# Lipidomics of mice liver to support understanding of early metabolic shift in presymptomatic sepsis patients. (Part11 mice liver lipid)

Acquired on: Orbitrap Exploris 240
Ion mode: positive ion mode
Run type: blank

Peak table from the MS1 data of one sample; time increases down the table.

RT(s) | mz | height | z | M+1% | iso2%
960 | 810.603 | 1.4e5 | - | - | -
960 | 806.722 | 1.2e5 | - | - | -
960 | 927.687 | 8.5e4 | - | - | -
960 | 1028.292 | 8.2e4 | - | - | -
960 | 242.925 | 7.4e4 | - | - | -
960 | 784.575 | 6.6e4 | - | - | -
960 | 236.168 | 5.8e4 | - | - | -
960 | 424.897 | 1.7e5 | - | - | -
960 | 617.384 | 7.7e4 | - | - | -
960 | 488.872 | 7.3e4 | - | - | -
960 | 965.713 | 6.6e4 | - | - | -
960 | 688.520 | 6.5e4 | - | - | -
960 | 811.679 | 6.5e4 | - | - | -
960 | 909.554 | 6.2e4 | - | - | -
960 | 222.112 | 5.8e4 | - | - | -
960 | 656.494 | 5.8e4 | - | - | -
961 | 733.546 | 1.2e5 | - | - | -
961 | 837.291 | 8.0e4 | - | - | -
961 | 1219.385 | 6.5e4 | - | - | -
961 | 796.085 | 5.3e4 | 2 | 141 | -
962 | 1392.401 | 9.3e4 | 1 | 96 | 82
962 | 703.215 | 6.6e4 | - | - | -
962 | 876.532 | 6.4e4 | - | - | -
962 | 753.555 | 5.8e4 | - | - | -
962 | 722.738 | 5.5e4 | - | - | -
962 | 1130.333 | 4.9e4 | - | - | -
962 | 1407.437 | 1.5e5 | 1 | 97 | 71
962 | 1406.437 | 8.5e4 | - | - | -
962 | 769.565 | 8.1e4 | - | - | -
962 | 836.622 | 8.0e4 | - | - | -
962 | 658.479 | 5.8e4 | - | - | -
962 | 363.310 | 5.5e4 | - | - | -
962 | 732.446 | 5.4e4 | - | - | -
962 | 749.548 | 5.3e4 | - | - | -
962 | 499.816 | 5.3e4 | - | - | -
963 | 844.617 | 6.3e4 | - | - | -
964 | 824.770 | 1.7e5 | - | - | -
964 | 789.637 | 1.4e5 | 1 | 39 | -
964 | 774.666 | 9.9e4 | - | - | -
964 | 760.552 | 8.4e4 | - | - | -
